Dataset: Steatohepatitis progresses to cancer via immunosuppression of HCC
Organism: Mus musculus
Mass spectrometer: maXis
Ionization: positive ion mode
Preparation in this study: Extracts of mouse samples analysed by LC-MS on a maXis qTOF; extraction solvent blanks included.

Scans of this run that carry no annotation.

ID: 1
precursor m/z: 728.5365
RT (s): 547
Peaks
130.996,"7";
206.126,"6";
243.142,"6";
319.193,"7";
337.204,"20";
374.258,"100";
374.763,"58";
375.260,"8";
377.264,"41";
378.266,"14";
551.400,"64";
551.900,"58";
552.403,"11";
552.901,"11"
END

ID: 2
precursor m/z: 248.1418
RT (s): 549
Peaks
95.085,"15";
125.088,"11";
126.031,"39";
131.001,"11";
149.014,"18";
189.111,"13";
190.041,"18";
196.036,"15";
204.114,"13";
205.006,"11";
206.147,"15";
208.046,"18";
221.151,"13";
248.141,"100"
END

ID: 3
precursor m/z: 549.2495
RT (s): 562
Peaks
127.037,"5";
184.073,"10";
389.191,"5";
406.328,"4";
419.220,"7";
420.232,"9";
421.236,"7";
433.199,"15";
434.212,"5";
447.209,"5";
493.261,"8";
505.255,"5";
521.262,"6";
549.250,"100"
END

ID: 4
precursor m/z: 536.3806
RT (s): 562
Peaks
99.080,"17";
113.099,"14";
135.963,"15";
142.026,"100";
198.049,"14";
244.164,"15";
307.223,"17";
320.162,"15";
380.263,"16";
383.016,"16";
395.358,"36";
396.357,"30";
413.248,"23";
533.346,"29"
END

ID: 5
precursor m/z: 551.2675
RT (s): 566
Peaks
142.025,"3";
267.122,"3";
419.180,"5";
421.198,"6";
423.258,"3";
436.216,"3";
521.250,"6";
522.252,"4";
523.268,"8";
528.166,"4";
548.311,"3";
549.160,"4";
549.251,"31";
551.265,"100"
END

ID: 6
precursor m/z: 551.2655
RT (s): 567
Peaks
106.049,"4";
312.187,"4";
369.337,"4";
405.361,"4";
421.202,"6";
422.239,"4";
422.803,"4";
423.256,"5";
433.193,"5";
463.209,"7";
523.262,"7";
536.996,"4";
549.250,"38";
551.264,"100"
END

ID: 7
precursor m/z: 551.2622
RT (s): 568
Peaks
157.020,"5";
184.079,"8";
369.337,"7";
421.200,"6";
421.240,"11";
422.242,"5";
435.223,"8";
451.250,"5";
463.202,"5";
487.168,"9";
521.259,"11";
548.448,"6";
549.248,"37";
551.264,"100"
END

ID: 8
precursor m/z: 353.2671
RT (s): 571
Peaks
86.095,"6";
138.140,"6";
153.024,"7";
171.080,"5";
184.072,"11";
188.114,"5";
215.994,"5";
264.271,"8";
265.276,"5";
313.198,"6";
335.262,"11";
350.765,"6";
351.258,"12";
353.265,"100"
END

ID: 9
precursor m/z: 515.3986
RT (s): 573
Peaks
223.047,"8";
231.145,"11";
240.152,"6";
313.207,"8";
314.211,"5";
331.217,"19";
348.767,"6";
350.259,"100";
350.760,"27";
351.258,"8";
359.271,"5";
387.247,"8";
513.314,"5";
513.350,"5"
END

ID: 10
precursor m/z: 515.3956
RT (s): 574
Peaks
223.053,"10";
231.143,"30";
240.151,"10";
313.205,"25";
331.217,"34";
332.225,"8";
337.204,"14";
348.265,"9";
348.760,"15";
349.244,"15";
350.258,"100";
350.754,"30";
351.261,"23";
515.391,"21"
END

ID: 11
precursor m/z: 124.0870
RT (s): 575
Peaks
107.065,"7";
124.087,"100"
END

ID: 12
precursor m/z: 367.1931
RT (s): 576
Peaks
91.056,"15";
121.099,"9";
147.114,"11";
163.006,"9";
189.045,"11";
209.031,"11";
299.198,"9";
331.220,"18";
348.256,"21";
350.264,"11";
355.214,"10";
356.765,"11";
357.274,"11";
367.198,"100"
END

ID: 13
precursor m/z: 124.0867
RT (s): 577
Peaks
78.031,"8";
124.086,"100"
END

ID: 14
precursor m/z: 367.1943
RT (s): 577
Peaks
163.050,"11";
193.105,"15";
257.049,"14";
257.114,"11";
277.254,"12";
282.193,"11";
303.193,"11";
306.154,"16";
318.214,"21";
350.259,"22";
351.207,"15";
365.128,"20";
365.301,"16";
367.192,"100"
END

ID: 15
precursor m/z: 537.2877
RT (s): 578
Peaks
104.105,"10";
142.028,"27";
184.075,"13";
185.076,"7";
244.153,"8";
339.215,"6";
376.277,"6";
422.250,"9";
497.279,"8";
509.290,"10";
510.299,"8";
521.257,"7";
535.309,"12";
537.287,"100"
END

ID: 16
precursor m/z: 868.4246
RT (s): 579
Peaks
501.366,"10";
503.345,"5";
561.390,"16";
563.381,"7";
605.382,"5";
622.407,"12";
623.416,"7";
624.390,"11";
625.383,"6";
684.403,"6";
806.426,"12";
824.437,"8";
825.446,"8";
868.429,"100"
END

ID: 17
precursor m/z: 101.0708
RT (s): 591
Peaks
89.003,"12";
101.071,"100"
END

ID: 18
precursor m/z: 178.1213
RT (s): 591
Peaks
119.042,"8";
136.069,"8";
137.966,"8";
176.124,"10";
178.125,"100"
END

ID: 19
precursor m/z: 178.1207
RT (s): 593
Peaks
119.049,"84";
141.066,"100";
151.941,"64";
161.094,"68";
169.117,"52"
END

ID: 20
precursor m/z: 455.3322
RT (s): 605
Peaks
135.114,"7";
167.096,"9";
184.070,"7";
206.932,"8";
268.890,"7";
292.183,"8";
295.098,"9";
314.233,"7";
322.258,"7";
406.222,"11";
432.821,"8";
452.342,"12";
453.247,"9";
455.331,"100"
END

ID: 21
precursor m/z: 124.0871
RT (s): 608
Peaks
123.094,"15";
124.039,"28";
124.087,"100"
END

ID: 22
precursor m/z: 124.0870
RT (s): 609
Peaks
123.054,"10";
123.091,"13";
124.039,"69";
124.087,"100"
END

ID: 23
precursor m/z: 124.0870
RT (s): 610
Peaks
115.963,"5";
124.088,"100"
END

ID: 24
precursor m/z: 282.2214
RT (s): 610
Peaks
85.065,"9";
95.080,"8";
123.104,"8";
134.097,"28";
175.128,"9";
211.125,"9";
219.919,"8";
238.999,"10";
242.248,"11";
245.230,"10";
249.135,"8";
263.226,"10";
267.272,"9";
282.221,"100"
END

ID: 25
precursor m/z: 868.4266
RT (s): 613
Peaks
501.372,"12";
561.390,"12";
562.386,"5";
622.411,"7";
624.384,"9";
668.379,"12";
670.396,"5";
684.402,"5";
806.437,"9";
807.430,"7";
824.451,"10";
850.421,"6";
851.414,"7";
868.428,"100"
END

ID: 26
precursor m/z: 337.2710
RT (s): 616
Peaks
116.997,"8";
123.117,"9";
169.119,"7";
190.113,"11";
202.180,"7";
225.066,"9";
275.262,"8";
289.750,"8";
313.223,"12";
314.208,"9";
321.317,"8";
331.220,"27";
335.248,"12";
337.270,"100"
END

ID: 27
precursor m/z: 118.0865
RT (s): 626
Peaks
76.933,"12";
118.087,"100"
END

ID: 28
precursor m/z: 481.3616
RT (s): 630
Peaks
119.057,"10";
127.012,"9";
149.095,"14";
265.098,"9";
286.143,"9";
308.296,"10";
313.366,"11";
319.245,"9";
335.288,"9";
359.235,"11";
389.061,"10";
418.372,"9";
451.360,"10";
481.365,"100"
END

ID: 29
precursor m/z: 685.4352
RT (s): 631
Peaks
159.091,"3";
238.904,"4";
246.041,"3";
303.019,"4";
306.279,"3";
333.207,"4";
362.212,"3";
385.183,"3";
551.290,"3";
552.797,"3";
584.294,"3";
675.458,"3";
683.440,"3";
685.434,"100"
END

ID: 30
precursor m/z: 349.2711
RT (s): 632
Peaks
179.143,"7";
184.076,"3";
203.183,"3";
217.035,"3";
255.130,"4";
275.270,"3";
290.257,"3";
303.251,"2";
331.320,"3";
347.262,"6";
349.272,"100"
END

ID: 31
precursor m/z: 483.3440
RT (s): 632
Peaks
217.127,"7";
339.224,"7";
340.263,"6";
353.227,"7";
358.208,"7";
359.255,"14";
363.287,"6";
403.084,"7";
423.104,"6";
443.263,"11";
451.365,"9";
468.320,"7";
481.362,"65";
483.341,"100"
END

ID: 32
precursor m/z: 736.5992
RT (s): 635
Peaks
359.247,"3";
378.289,"20";
378.790,"11";
379.292,"4";
381.298,"100";
382.302,"17";
415.271,"2";
557.442,"13";
557.946,"7";
558.447,"4"
END

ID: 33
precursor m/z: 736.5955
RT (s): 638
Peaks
112.028,"3";
223.049,"3";
245.154,"5";
323.239,"3";
341.241,"5";
359.250,"4";
378.290,"26";
378.799,"11";
379.292,"4";
381.297,"100";
382.300,"13";
557.445,"23";
557.946,"13";
558.441,"3"
END

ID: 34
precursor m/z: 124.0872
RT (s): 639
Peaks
123.093,"28";
123.965,"6";
124.038,"73";
124.087,"100"
END

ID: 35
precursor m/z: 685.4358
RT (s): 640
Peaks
125.061,"3";
180.961,"4";
215.144,"3";
272.116,"3";
285.191,"3";
362.234,"3";
377.253,"4";
391.266,"3";
433.264,"4";
463.254,"4";
570.957,"4";
601.516,"3";
656.335,"5";
685.437,"100"
END

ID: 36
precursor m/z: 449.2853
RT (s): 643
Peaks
90.976,"39";
95.086,"13";
109.098,"11";
121.101,"12";
151.147,"10";
182.950,"9";
184.953,"9";
242.085,"10";
381.295,"100";
382.304,"21";
428.804,"10";
429.337,"12";
447.374,"18";
447.415,"15"
END

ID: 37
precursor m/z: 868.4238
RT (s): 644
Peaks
501.339,"6";
501.371,"5";
561.388,"12";
562.387,"7";
563.370,"7";
622.410,"12";
623.410,"10";
624.401,"16";
684.410,"5";
806.435,"7";
807.423,"7";
824.441,"9";
850.425,"6";
868.430,"100"
END

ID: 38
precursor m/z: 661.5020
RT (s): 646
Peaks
107.074,"3";
280.238,"2";
284.033,"2";
337.182,"5";
337.235,"53";
338.247,"7";
347.257,"17";
348.261,"3";
520.463,"4";
523.461,"5";
551.329,"4";
658.509,"4";
659.478,"2";
661.502,"100"
END

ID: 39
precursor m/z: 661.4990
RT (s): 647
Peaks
155.118,"3";
293.211,"3";
337.198,"7";
337.234,"65";
338.237,"13";
347.253,"22";
348.254,"8";
383.138,"5";
422.261,"4";
439.195,"6";
495.268,"7";
659.414,"3";
659.483,"4";
661.497,"100"
END

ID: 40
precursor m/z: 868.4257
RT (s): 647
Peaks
125.114,"6";
385.278,"7";
501.368,"23";
502.374,"10";
561.387,"11";
588.389,"7";
605.391,"7";
622.397,"12";
624.384,"15";
745.401,"8";
806.429,"18";
807.440,"8";
825.430,"5";
868.428,"100"
END

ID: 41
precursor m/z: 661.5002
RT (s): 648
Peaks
175.140,"5";
216.060,"9";
299.274,"4";
300.244,"5";
312.285,"4";
337.235,"42";
338.241,"10";
347.251,"16";
348.252,"4";
383.144,"4";
495.260,"5";
506.439,"6";
524.508,"16";
661.503,"100"
END

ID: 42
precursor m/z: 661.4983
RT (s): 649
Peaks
111.078,"12";
216.062,"47";
243.191,"11";
299.253,"16";
337.233,"86";
338.233,"30";
347.258,"14";
348.261,"14";
443.675,"9";
524.502,"41";
607.424,"13";
658.471,"12";
659.342,"14";
661.506,"100"
END

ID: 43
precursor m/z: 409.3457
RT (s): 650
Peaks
123.057,"18";
133.099,"16";
135.081,"13";
152.081,"15";
173.119,"15";
175.152,"22";
191.183,"14";
203.181,"20";
217.196,"12";
241.184,"13";
309.342,"14";
337.201,"13";
407.369,"20";
409.346,"100"
END

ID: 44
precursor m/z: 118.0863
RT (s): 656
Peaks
95.014,"4";
118.088,"100"
END

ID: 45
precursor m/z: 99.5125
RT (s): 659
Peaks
87.994,"20";
97.010,"100"
END

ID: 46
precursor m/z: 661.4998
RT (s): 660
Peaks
216.067,"5";
294.282,"6";
337.233,"5";
495.274,"7";
522.491,"31";
523.496,"9";
524.501,"14";
525.514,"7";
551.330,"11";
607.389,"7";
658.423,"5";
658.464,"6";
659.429,"6";
661.502,"100"
END

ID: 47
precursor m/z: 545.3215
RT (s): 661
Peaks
114.064,"4";
122.073,"3";
161.135,"3";
165.092,"11";
175.034,"3";
199.140,"4";
257.081,"3";
299.928,"3";
309.214,"4";
402.110,"3";
470.425,"3";
542.381,"4";
543.399,"8";
545.322,"100"
END

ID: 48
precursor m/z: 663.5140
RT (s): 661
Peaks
83.090,"8";
312.289,"9";
337.235,"21";
439.202,"8";
495.271,"14";
522.486,"35";
523.488,"14";
524.501,"22";
525.495,"8";
526.498,"8";
597.423,"11";
660.490,"12";
661.505,"100";
663.513,"58"
END

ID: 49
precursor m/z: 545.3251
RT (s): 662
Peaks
116.074,"8";
121.099,"5";
131.089,"4";
137.058,"7";
139.054,"6";
185.010,"6";
379.302,"7";
380.170,"8";
390.193,"6";
417.372,"6";
542.432,"4";
543.353,"9";
543.397,"25";
545.324,"100"
END

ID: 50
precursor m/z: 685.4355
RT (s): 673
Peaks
109.100,"2";
176.048,"3";
199.152,"3";
358.236,"3";
368.323,"2";
387.256,"2";
426.058,"3";
539.888,"2";
544.233,"2";
545.963,"3";
550.518,"4";
641.624,"3";
683.480,"3";
685.435,"100"
END

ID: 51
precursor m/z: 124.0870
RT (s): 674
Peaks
107.059,"2";
124.087,"100"
END

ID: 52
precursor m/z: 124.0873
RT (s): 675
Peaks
123.076,"3";
123.092,"5";
124.038,"32";
124.060,"3";
124.087,"100"
END

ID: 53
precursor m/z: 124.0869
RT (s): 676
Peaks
123.051,"3";
123.091,"13";
123.960,"2";
124.041,"16";
124.087,"100"
END

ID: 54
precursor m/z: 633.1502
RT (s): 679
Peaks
226.042,"3";
269.016,"2";
317.216,"3";
357.064,"3";
371.119,"3";
373.100,"2";
374.099,"3";
448.120,"2";
494.497,"4";
591.684,"3";
630.467,"3";
631.442,"3";
631.515,"3";
633.147,"100"
END

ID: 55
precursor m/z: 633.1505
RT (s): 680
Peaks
223.063,"1";
299.072,"1";
355.084,"1";
371.107,"2";
372.097,"3";
373.096,"4";
374.098,"2";
447.124,"2";
448.115,"1";
494.489,"2";
495.494,"1";
631.463,"2";
631.514,"1";
633.151,"100"
END

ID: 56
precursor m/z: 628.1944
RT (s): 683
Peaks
223.062,"100";
225.042,"31";
281.051,"31";
285.014,"28";
297.078,"25";
299.058,"51";
300.067,"36";
341.024,"19";
355.071,"81";
356.074,"57";
357.081,"24";
371.098,"65";
372.102,"39";
445.121,"49"
END

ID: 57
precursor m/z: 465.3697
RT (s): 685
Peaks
79.056,"3";
110.104,"4";
173.020,"4";
189.007,"4";
245.134,"4";
333.304,"5";
338.189,"4";
426.253,"4";
442.913,"4";
462.448,"5";
463.248,"7";
463.312,"12";
463.353,"42";
465.369,"100"
END

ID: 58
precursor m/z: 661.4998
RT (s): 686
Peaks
135.073,"3";
180.878,"2";
225.201,"2";
291.215,"2";
366.368,"2";
414.145,"2";
439.202,"2";
495.263,"5";
514.329,"2";
523.618,"2";
547.292,"3";
658.463,"4";
659.489,"5";
661.499,"100"
END

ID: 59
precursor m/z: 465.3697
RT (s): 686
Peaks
123.037,"3";
152.066,"3";
217.005,"5";
240.174,"5";
302.222,"6";
339.301,"3";
434.344,"4";
445.383,"3";
455.311,"5";
463.031,"5";
463.209,"4";
463.352,"45";
463.427,"5";
465.369,"100"
END

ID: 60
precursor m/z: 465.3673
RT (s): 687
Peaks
97.062,"8";
126.022,"5";
176.087,"4";
211.114,"7";
226.954,"5";
249.201,"6";
287.133,"5";
324.130,"4";
351.184,"6";
441.488,"5";
444.359,"5";
462.245,"5";
463.352,"39";
465.370,"100"
END

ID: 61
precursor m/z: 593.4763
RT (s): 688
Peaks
104.109,"15";
181.053,"7";
181.159,"7";
229.195,"8";
282.289,"6";
295.227,"6";
336.160,"8";
476.331,"7";
590.437,"10";
591.307,"8";
591.379,"10";
591.446,"17";
591.593,"9";
593.471,"100"
END

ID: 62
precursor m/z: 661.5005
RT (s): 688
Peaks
89.937,"3";
196.168,"3";
217.147,"3";
280.169,"3";
299.266,"6";
369.143,"3";
383.147,"3";
439.204,"4";
521.273,"3";
551.327,"3";
607.394,"4";
658.476,"3";
659.471,"8";
661.499,"100"
END

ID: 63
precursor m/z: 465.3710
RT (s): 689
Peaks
111.117,"5";
151.144,"6";
154.984,"5";
155.164,"8";
165.953,"5";
184.988,"6";
191.019,"4";
342.284,"5";
370.230,"6";
402.223,"5";
445.356,"5";
463.324,"14";
463.361,"27";
465.369,"100"
END

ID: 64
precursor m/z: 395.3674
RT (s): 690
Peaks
95.084,"53";
127.957,"51";
159.124,"56";
161.131,"63";
164.097,"51";
178.169,"65";
210.128,"79";
215.181,"47";
221.230,"58";
227.184,"51";
249.263,"56";
275.273,"100";
291.209,"49";
393.300,"93"
END

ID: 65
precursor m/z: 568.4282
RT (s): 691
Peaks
107.090,"16";
119.084,"36";
120.096,"15";
131.086,"20";
133.102,"18";
173.132,"17";
175.148,"27";
183.121,"18";
211.149,"16";
285.223,"17";
476.368,"27";
477.382,"19";
548.534,"29";
568.426,"100"
END

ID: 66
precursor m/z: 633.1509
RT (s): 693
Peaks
95.090,"9";
149.099,"8";
184.075,"7";
216.143,"8";
225.045,"11";
272.937,"7";
283.124,"8";
495.424,"7";
630.419,"8";
630.453,"8";
631.387,"8";
631.444,"11";
631.530,"8";
633.153,"100"
END

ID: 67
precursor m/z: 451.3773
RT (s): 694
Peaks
107.071,"6";
145.048,"8";
167.123,"6";
168.144,"7";
183.047,"10";
184.070,"7";
251.958,"9";
265.251,"7";
270.321,"8";
396.239,"6";
404.694,"7";
423.046,"7";
449.356,"6";
451.374,"100"
END

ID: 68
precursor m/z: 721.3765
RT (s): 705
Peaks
101.071,"100";
184.077,"7";
223.053,"10";
254.256,"10";
261.135,"7";
280.108,"8";
308.301,"13";
537.492,"10";
577.516,"66";
578.516,"19";
683.224,"17";
685.441,"31";
718.526,"9";
719.544,"28"
END

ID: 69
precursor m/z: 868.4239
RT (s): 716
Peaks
477.322,"7";
501.370,"9";
503.344,"7";
506.215,"6";
545.373,"8";
562.386,"10";
563.384,"8";
564.362,"7";
622.413,"13";
624.384,"18";
668.365,"6";
806.443,"15";
824.446,"11";
868.431,"100"
END

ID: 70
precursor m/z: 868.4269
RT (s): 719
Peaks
235.128,"11";
501.372,"17";
503.343,"12";
561.381,"17";
562.386,"20";
563.390,"10";
622.405,"16";
624.383,"10";
685.408,"16";
806.427,"17";
807.430,"21";
824.444,"11";
826.420,"9";
868.427,"100"
END

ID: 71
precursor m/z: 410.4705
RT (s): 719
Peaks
96.089,"7";
150.028,"6";
174.993,"5";
183.118,"6";
201.026,"7";
229.207,"5";
255.226,"5";
265.081,"7";
282.231,"5";
332.028,"7";
337.161,"5";
342.248,"6";
408.215,"6";
410.475,"100"
END

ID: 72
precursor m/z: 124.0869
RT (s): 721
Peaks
82.064,"3";
124.087,"100"
END

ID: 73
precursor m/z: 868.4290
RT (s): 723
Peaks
561.388,"11";
562.389,"19";
563.366,"12";
593.278,"10";
605.382,"8";
622.404,"15";
623.403,"9";
624.378,"9";
626.384,"7";
668.374,"8";
807.444,"7";
824.452,"9";
866.553,"9";
868.428,"100"
END

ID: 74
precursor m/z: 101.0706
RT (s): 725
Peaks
100.078,"5";
101.071,"100";
101.155,"4"
END

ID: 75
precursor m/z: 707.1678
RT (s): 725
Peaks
207.142,"2";
225.068,"2";
286.013,"3";
342.121,"2";
357.069,"3";
362.030,"2";
371.098,"3";
415.295,"2";
427.118,"2";
566.556,"3";
567.547,"2";
703.494,"4";
705.467,"2";
707.169,"100"
END

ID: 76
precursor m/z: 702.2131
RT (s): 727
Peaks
223.063,"77";
224.066,"32";
225.045,"50";
285.011,"36";
299.063,"78";
300.065,"39";
315.098,"35";
355.069,"92";
359.032,"33";
371.099,"100";
372.104,"69";
445.117,"51";
699.482,"31";
700.526,"29"
END

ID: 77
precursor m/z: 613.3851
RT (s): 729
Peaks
142.986,"5";
195.141,"5";
238.235,"6";
250.931,"5";
308.215,"5";
385.110,"4";
406.238,"6";
415.366,"4";
485.413,"5";
550.215,"4";
571.374,"5";
572.382,"6";
611.517,"5";
613.382,"100"
END

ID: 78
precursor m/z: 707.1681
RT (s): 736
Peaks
299.090,"8";
301.060,"8";
342.998,"10";
359.269,"8";
564.532,"22";
566.552,"59";
567.552,"24";
568.553,"19";
696.848,"9";
703.419,"9";
704.508,"11";
705.385,"10";
705.557,"22";
707.168,"100"
END

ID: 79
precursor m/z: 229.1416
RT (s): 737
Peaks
93.991,"10";
163.002,"9";
184.892,"10";
189.116,"9";
229.143,"100"
END

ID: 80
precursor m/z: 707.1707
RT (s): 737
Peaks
101.071,"13";
175.139,"12";
184.076,"21";
246.165,"15";
320.819,"12";
373.804,"14";
564.523,"32";
566.550,"61";
567.561,"38";
578.532,"19";
664.529,"15";
704.564,"12";
705.533,"19";
707.161,"100"
END

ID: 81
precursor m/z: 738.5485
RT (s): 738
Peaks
136.114,"3";
164.009,"7";
184.076,"4";
201.149,"3";
253.135,"3";
257.105,"4";
484.334,"5";
515.329,"4";
558.475,"4";
603.546,"8";
735.464,"5";
736.021,"6";
736.611,"4";
738.548,"100"
END

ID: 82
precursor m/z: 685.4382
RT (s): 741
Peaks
99.082,"5";
155.008,"7";
184.074,"8";
266.135,"4";
308.167,"5";
359.225,"6";
498.429,"4";
547.468,"5";
556.506,"4";
664.475,"6";
671.133,"5";
683.476,"8";
683.535,"9";
685.440,"100"
END

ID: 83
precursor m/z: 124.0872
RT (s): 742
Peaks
123.091,"17";
124.014,"2";
124.040,"10";
124.064,"3";
124.087,"100"
END

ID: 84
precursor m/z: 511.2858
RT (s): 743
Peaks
98.083,"7";
128.949,"6";
142.940,"100";
236.231,"8";
260.196,"8";
294.887,"6";
308.168,"10";
323.287,"6";
339.303,"11";
398.152,"7";
421.264,"7";
509.390,"10";
509.453,"6";
511.284,"26"
END

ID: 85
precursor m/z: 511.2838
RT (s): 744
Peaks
96.958,"7";
142.940,"100";
178.962,"4";
183.973,"7";
248.776,"4";
315.989,"4";
364.211,"4";
397.349,"4";
412.966,"4";
421.206,"4";
508.584,"8";
509.383,"15";
509.450,"4";
511.288,"23"
END

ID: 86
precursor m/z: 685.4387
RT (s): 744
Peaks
86.096,"4";
164.012,"6";
181.089,"5";
229.119,"4";
259.131,"4";
267.213,"6";
413.217,"5";
508.275,"4";
613.963,"6";
682.538,"6";
683.469,"14";
683.613,"6";
683.875,"5";
685.433,"100"
END

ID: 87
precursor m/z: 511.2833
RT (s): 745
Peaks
142.938,"100";
147.096,"8";
160.945,"8";
179.065,"7";
256.266,"6";
339.300,"9";
343.772,"6";
483.212,"8";
508.586,"14";
509.290,"6";
509.329,"6";
509.381,"67";
509.439,"10";
509.584,"10"
END

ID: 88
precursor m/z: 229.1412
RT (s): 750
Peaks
119.973,"11";
124.075,"7";
157.984,"5";
163.966,"6";
170.115,"7";
186.976,"11";
189.119,"6";
190.901,"5";
229.143,"100"
END

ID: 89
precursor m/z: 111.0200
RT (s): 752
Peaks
88.008,"55";
97.008,"100";
106.012,"45";
107.012,"45";
109.019,"82"
END

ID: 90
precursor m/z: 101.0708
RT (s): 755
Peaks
89.002,"4";
101.071,"100"
END

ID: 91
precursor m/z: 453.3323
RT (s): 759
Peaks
186.157,"4";
187.039,"53";
188.034,"4";
198.926,"4";
365.129,"6";
371.008,"6";
383.271,"8";
408.205,"5";
433.049,"4";
448.207,"6";
450.330,"7";
451.267,"4";
451.354,"4";
453.329,"100"
END
